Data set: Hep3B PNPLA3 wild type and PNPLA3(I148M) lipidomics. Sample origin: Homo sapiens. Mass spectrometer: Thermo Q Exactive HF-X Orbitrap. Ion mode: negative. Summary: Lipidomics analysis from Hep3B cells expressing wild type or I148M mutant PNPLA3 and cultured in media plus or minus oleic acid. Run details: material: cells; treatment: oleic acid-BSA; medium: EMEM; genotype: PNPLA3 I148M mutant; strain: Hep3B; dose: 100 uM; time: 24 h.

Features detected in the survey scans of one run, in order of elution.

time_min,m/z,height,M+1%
16.77,1059.8911,1.2e5,-
16.77,981.6505,1.0e5,58
16.77,991.9022,9.6e4,83
16.77,1125.8483,6.9e4,98
16.77,1049.6378,6.0e4,49
16.77,786.6606,5.2e4,-
16.77,875.6880,4.7e4,-
16.79,914.6663,1.8e5,31
16.79,873.6897,1.1e5,-
16.79,940.6751,4.5e4,-
16.79,1008.8985,4.3e4,-
16.79,723.5939,4.1e4,-
16.79,749.6065,3.9e4,-
16.81,1182.8093,1.3e5,71
16.81,810.5289,3.5e4,-
16.82,758.6070,1.2e5,44
16.82,778.6385,5.7e4,-
16.84,950.6916,1.0e5,-
16.85,300.0964,1.2e5,-
16.85,640.5802,9.8e4,59
16.85,708.6078,5.3e4,-
16.87,786.6258,2.9e5,49
16.87,620.5985,2.5e5,43
16.88,780.5822,2.3e5,46
16.88,831.5971,9.9e4,-
16.88,850.6330,3.6e4,-
16.90,741.6525,8.8e4,-
16.90,1427.8972,5.5e4,103
16.91,809.6392,8.2e4,58
16.91,844.6453,4.0e4,-
16.93,1262.7961,4.9e4,95
16.95,241.9960,1.3e5,-
16.95,824.6201,5.3e4,-
16.95,372.9016,4.2e4,-
16.95,956.5915,3.9e4,74
16.96,762.6000,2.3e5,48
16.96,962.6083,1.6e5,46
16.96,781.6076,9.3e4,-
16.96,1030.5961,7.6e4,47
16.96,1057.7482,7.5e4,85
16.96,710.6499,6.1e4,-
16.96,796.6298,4.4e4,-
16.96,1044.8569,3.8e4,-
16.98,1083.7637,3.4e5,72
16.98,748.6078,2.9e5,47
16.98,680.6201,2.4e5,50
16.98,873.7010,4.3e4,-
16.98,716.6164,3.6e4,-
16.99,706.6357,6.7e4,61
16.99,774.6224,6.7e4,61
17.02,1097.8599,4.1e4,-
17.04,874.6341,1.9e5,55
17.04,1022.6849,5.4e4,-
17.04,242.4976,3.6e4,-
17.07,810.6815,1.3e5,58
17.07,711.6218,6.4e4,-
17.07,825.6875,6.2e4,-
17.07,1089.6682,3.9e4,-
17.07,874.6806,3.7e4,73
17.08,953.6942,2.3e5,58
17.08,993.6636,3.5e4,-
17.10,766.6178,1.5e5,40
17.10,1479.8903,1.2e5,68
17.10,771.6395,9.2e4,52
17.10,698.6308,8.5e4,54
17.10,1021.6821,8.2e4,-
17.10,774.6016,6.3e4,-
17.10,269.2123,3.7e4,-
17.12,646.6141,2.4e5,40
17.12,806.5980,2.3e5,70
17.12,778.6105,7.9e4,49
17.12,920.6761,5.8e4,62
17.12,743.6336,4.1e4,-
17.12,766.5393,3.7e4,-
17.13,868.6052,2.4e5,57
17.13,840.6212,4.7e4,-
17.13,248.8896,3.8e4,-
17.15,1224.8198,1.9e5,64
17.15,936.5925,9.9e4,59
17.15,1004.5790,5.0e4,-
17.16,857.6761,2.6e5,-
17.16,742.6310,6.1e4,-
17.16,744.5955,5.6e4,-
17.16,1059.7631,4.6e4,59
17.18,770.6071,4.4e4,-
17.19,1009.7480,2.4e5,60
17.19,248.9450,4.0e4,-
17.21,696.6072,6.3e4,64
17.22,723.6258,6.3e4,-
17.22,650.5168,4.6e4,-
17.24,668.6204,2.3e5,48
17.24,736.6119,2.0e5,48
17.24,821.6486,4.2e4,-
17.25,778.6382,6.6e4,-
17.27,872.6384,2.3e5,56
17.27,888.6699,1.8e5,53
17.27,877.6861,3.8e4,-
17.27,212.9644,3.7e4,-
17.29,1035.7635,1.2e5,54
17.29,918.6175,5.9e4,-
17.29,647.4657,3.6e4,-
17.30,694.6347,1.7e5,49
17.30,820.6456,8.4e4,-
17.30,762.6258,8.3e4,-
17.30,944.6617,5.1e4,-
17.30,982.6720,5.0e4,42
17.30,1041.6592,4.4e4,77
17.30,847.6607,4.3e4,-
17.32,859.7694,7.0e4,-
17.32,1079.6286,4.3e4,67
17.32,867.0842,3.9e4,-
17.32,1126.6269,3.9e4,-
17.33,1063.6540,1.8e5,54
17.33,747.6157,1.7e5,-
17.33,1029.8672,1.5e5,29
17.33,1001.8415,1.3e5,64
17.33,849.6621,1.0e5,-
17.33,1261.5964,4.1e4,-
17.35,991.9018,1.8e5,70
17.35,897.6793,9.5e4,-
17.35,1057.6367,7.8e4,63
17.35,1199.6277,6.3e4,69
17.35,973.6710,6.2e4,-
17.35,876.6826,6.0e4,-
17.35,1674.3826,5.0e4,101
17.35,812.5852,4.9e4,-
17.35,1194.6131,4.6e4,-
17.35,911.7064,4.4e4,-
17.35,1011.6401,4.4e4,-
17.35,922.6897,4.1e4,-
17.35,1008.8968,4.0e4,-
17.36,1059.8902,1.6e5,79
17.36,989.6498,1.2e5,67
17.36,510.4972,1.1e5,-
17.36,1131.6406,1.1e5,61
17.36,1125.8475,9.5e4,87
17.36,985.6369,3.9e4,-
17.36,1267.6157,3.8e4,79
17.36,860.1600,3.8e4,-
17.36,277.1446,3.8e4,-
17.37,1276.8127,2.0e5,69
17.37,780.6347,1.2e5,-
17.37,712.6464,9.6e4,44
17.37,1162.8164,7.8e4,-
17.37,1125.6231,7.2e4,-
17.37,930.6880,5.7e4,-
17.37,481.3321,5.1e4,-
17.37,1344.7983,5.0e4,80
17.37,891.6705,4.7e4,-
17.37,757.6468,3.7e4,-
17.39,896.6755,1.5e5,-
17.39,524.5129,7.8e4,-
17.39,713.5377,5.3e4,-
17.39,917.6503,4.9e4,-
17.39,1012.6498,4.5e4,-
17.39,1198.7951,4.1e4,100
17.39,658.4773,3.7e4,-
17.39,816.6090,3.7e4,-
17.39,741.5685,3.7e4,-
17.40,509.4937,2.7e5,-
17.40,670.5915,2.2e5,38
17.40,732.6127,2.0e5,52
17.40,697.6100,1.6e5,42
17.40,850.6673,4.3e4,-
17.40,974.6744,4.1e4,-
17.40,945.7274,4.1e4,-
17.42,634.6143,1.0e5,66
17.42,214.4856,7.6e4,-
17.42,794.5963,7.0e4,80
17.42,943.6530,6.8e4,-
17.43,1193.6086,4.0e4,-
17.45,710.6273,1.1e5,45
17.45,668.6208,9.0e4,45
17.45,778.6192,6.7e4,-
17.45,736.6112,5.0e4,-
17.45,840.6504,4.3e4,-
17.48,1378.1073,1.3e5,100
17.48,1061.7776,4.2e4,-
17.49,1290.1509,7.7e4,72
17.49,1327.1106,4.3e4,71
17.49,1300.0911,4.0e4,94
17.51,662.6094,3.9e4,-
17.52,870.7049,7.1e4,-
17.52,764.6044,4.4e4,64
17.52,862.6545,3.8e4,-
17.54,694.6349,1.1e5,71
17.58,747.6321,3.1e5,-
17.58,668.6126,9.1e4,-
17.58,792.6179,5.4e4,-
17.60,866.6647,1.2e5,55
17.61,1046.7722,5.3e4,-
17.63,814.6347,3.3e5,56
17.63,706.6357,9.1e4,63
17.63,774.6215,6.9e4,63
17.63,772.6440,4.2e4,77
17.63,882.6204,3.8e4,-
17.64,852.6489,8.5e4,58
17.64,704.6569,6.2e4,-
17.66,763.6020,1.2e5,-
17.66,758.6085,9.1e4,33
17.67,710.6218,2.3e5,59
17.67,737.6415,2.1e5,56
17.67,784.6229,1.8e5,52
17.67,834.6287,1.4e5,60
17.69,747.6142,1.5e5,-
17.69,674.6446,5.9e4,60
17.69,1210.8412,4.2e4,-
17.70,669.6156,4.1e4,-
17.72,720.6132,3.4e5,47
17.72,642.5964,5.3e4,-
17.72,248.9450,4.6e4,-
17.72,766.6013,4.3e4,-
17.73,1085.7793,8.6e4,72
17.73,1006.7847,5.0e4,77
17.75,682.6365,1.1e5,46
17.76,750.6238,1.1e5,40
17.80,748.6172,4.2e4,-
17.81,817.6502,4.9e4,-
17.83,1011.7638,3.3e5,68
17.83,786.6373,4.6e4,56
17.83,841.6275,3.8e4,-
17.84,1173.7540,4.4e4,76
17.86,1105.7664,1.2e5,79
17.87,854.6643,2.1e5,58
17.87,523.5095,2.1e5,-
17.87,204.9399,1.2e5,-
17.87,486.9967,6.7e4,-
17.87,203.9405,6.3e4,-
17.87,206.9420,5.4e4,-
17.89,668.6124,9.9e4,32
17.89,214.4879,9.1e4,-
17.89,792.6176,7.5e4,-
17.89,656.8855,5.1e4,-
17.89,326.1876,4.5e4,-
17.89,650.8682,4.3e4,-
17.90,780.6727,7.0e4,-
17.90,941.6953,4.6e4,-
17.92,873.7073,3.2e5,52
17.92,884.7204,2.1e5,88
17.92,230.9313,9.2e4,-
17.92,952.7066,5.5e4,62
17.92,1007.8973,3.9e4,-
17.93,234.9292,9.7e4,-
17.93,202.9391,7.6e4,-
17.93,567.5361,5.3e4,-
17.93,1063.7935,4.0e4,-
17.95,249.0298,3.9e4,-
17.99,720.6518,9.2e4,53
17.99,722.6668,7.7e4,45
18.01,788.6390,6.7e4,51
18.01,790.6550,5.3e4,-
18.01,721.5868,4.5e4,-
18.04,843.5928,1.5e5,-
18.04,763.6043,1.1e5,-
18.04,802.6330,5.9e4,-
18.04,242.9945,5.0e4,-
18.06,964.6241,1.1e5,45
18.06,748.6170,4.3e4,-
18.06,1032.6112,3.5e4,93
18.07,896.6363,2.6e5,49
18.07,650.5162,3.5e4,56
18.09,719.5865,1.0e5,49
18.12,708.6523,7.2e4,-
18.12,776.6400,6.1e4,-
18.12,1039.9026,5.8e4,77
18.13,1343.9007,4.6e4,76
18.15,861.5926,6.2e4,-
18.16,734.6293,7.8e4,-
18.16,1469.9457,4.0e4,114
18.18,696.6519,2.3e5,52
18.18,764.6399,1.8e5,52
18.18,666.6414,1.2e5,41
18.20,1369.9172,2.2e5,80
18.21,1420.9353,8.1e4,-
18.24,1391.8991,3.9e4,-
18.26,236.9299,1.4e5,-
18.26,1419.9298,8.6e4,-
18.26,248.9450,4.9e4,-
18.29,1017.8371,3.9e4,-
18.30,1417.9146,9.0e4,105
18.30,737.5806,8.9e4,-
18.30,1467.9302,4.4e4,57
18.30,1485.9039,4.0e4,72
18.30,1044.8565,3.8e4,-
18.32,708.6518,2.6e5,-
18.32,776.6393,1.9e5,-
18.33,1445.9459,2.0e5,89
18.33,778.6380,5.9e4,-
18.33,697.4641,4.3e4,133
18.33,1448.9587,4.0e4,-
18.35,762.6007,2.2e5,-
18.35,860.5917,1.6e5,-
18.35,942.7171,5.7e4,-
18.37,764.6401,7.0e4,-
18.38,696.6517,1.1e5,50
18.38,955.7097,5.7e4,54
18.41,710.4714,7.5e4,88
18.41,1511.9166,6.6e4,81
18.43,706.6722,2.0e5,48
18.43,1443.9299,1.6e5,89
18.43,1065.8100,1.2e5,61
18.43,774.6610,6.6e4,60
18.43,1284.8468,4.1e4,-
18.44,1471.9626,1.7e5,98
18.44,738.5832,5.0e4,-
18.46,1013.7801,3.5e4,78
18.47,1039.7950,3.3e5,63
18.47,889.7294,7.2e4,-
18.47,842.6658,5.7e4,52
18.50,1383.9333,8.1e4,81
18.50,659.4542,4.1e4,-
18.51,249.0328,5.3e4,-
18.51,1537.9326,4.6e4,80
18.51,723.4786,4.6e4,104
18.51,820.7395,4.1e4,-
18.53,537.5252,2.3e5,-
18.53,1469.9461,1.3e5,76
18.56,1450.9741,1.1e5,29
18.58,1409.9489,1.5e5,101
18.59,748.6457,2.4e5,61
18.59,670.6283,3.5e4,-
18.61,706.6731,4.5e4,-
18.62,875.6947,3.5e4,-
18.63,214.4850,5.4e4,-
18.63,848.6753,5.2e4,65
18.63,1393.9140,3.5e4,85
18.65,1371.9326,2.5e5,76
18.65,712.6387,7.9e4,-
18.65,917.7056,3.8e4,-
18.66,790.6551,3.2e5,44
18.66,538.5287,1.0e5,-
18.66,1497.9740,6.5e4,-
18.66,739.6574,4.7e4,-
18.69,1435.9657,1.3e5,80
18.69,916.7021,6.9e4,-
18.71,1487.9171,5.3e4,92
18.71,531.4085,4.4e4,-
18.71,764.6073,3.6e4,-
18.72,1419.9305,1.7e5,87
18.72,698.4713,6.4e4,66
18.72,1011.8115,5.9e4,57
18.75,840.6217,5.2e4,-
18.80,1513.9343,1.1e5,84
18.80,846.7552,5.7e4,-
18.80,462.3226,3.9e4,-
18.81,711.4796,1.3e5,106
18.81,1581.9188,7.4e4,93
18.81,1495.9608,6.2e4,94
18.81,741.5690,4.0e4,-
18.81,1649.9046,3.7e4,101
18.83,834.7565,7.4e4,58
18.83,761.6049,3.5e4,-
18.84,1473.9774,3.4e5,99
18.84,735.5817,2.2e5,51
18.84,473.2824,9.5e4,-
18.84,839.6188,8.9e4,-
18.84,214.4861,6.5e4,-
18.84,595.5677,4.4e4,-
18.86,859.5887,2.4e5,-
18.86,248.9481,4.5e4,-
18.86,856.6801,4.5e4,-
18.87,551.5409,2.2e5,41
18.87,1386.9516,5.0e4,52
18.90,1471.9616,2.9e5,112
18.90,715.6131,7.9e4,-
18.90,474.2860,4.1e4,-
18.91,724.4874,8.6e4,114
18.91,1539.9487,8.5e4,144
18.91,1385.9478,6.6e4,-
18.91,1607.9348,5.6e4,80
18.91,841.6268,3.7e4,-
18.91,1675.9236,3.6e4,-
18.93,724.6844,5.2e4,-
18.93,694.6733,4.1e4,-
18.96,1411.9642,2.3e5,75
18.98,967.8457,4.9e4,56
18.98,1433.9453,4.1e4,83
19.05,1498.9804,6.6e4,-
19.05,1459.9624,5.3e4,98
19.05,587.4715,3.5e4,-
19.06,1437.9800,2.8e5,88
19.06,1500.9949,4.4e4,-
19.08,521.9133,4.2e4,-
19.09,1373.9480,1.4e5,67
19.09,846.7558,8.5e4,31
19.09,214.4883,5.8e4,-
19.09,656.8853,4.8e4,-
19.11,248.8907,7.1e4,-
19.11,820.7402,5.7e4,56
19.14,848.7714,3.1e5,63
19.14,1421.9461,1.2e5,82
19.14,916.7579,6.2e4,-
19.15,1463.9998,6.2e4,73
19.17,712.4872,1.0e5,104
19.17,699.9803,3.6e4,-
19.18,1515.9478,1.2e5,85
19.18,1583.9368,8.0e4,87
19.18,623.5987,3.9e4,-
19.18,1557.9233,3.6e4,91
19.20,481.3322,1.1e5,-
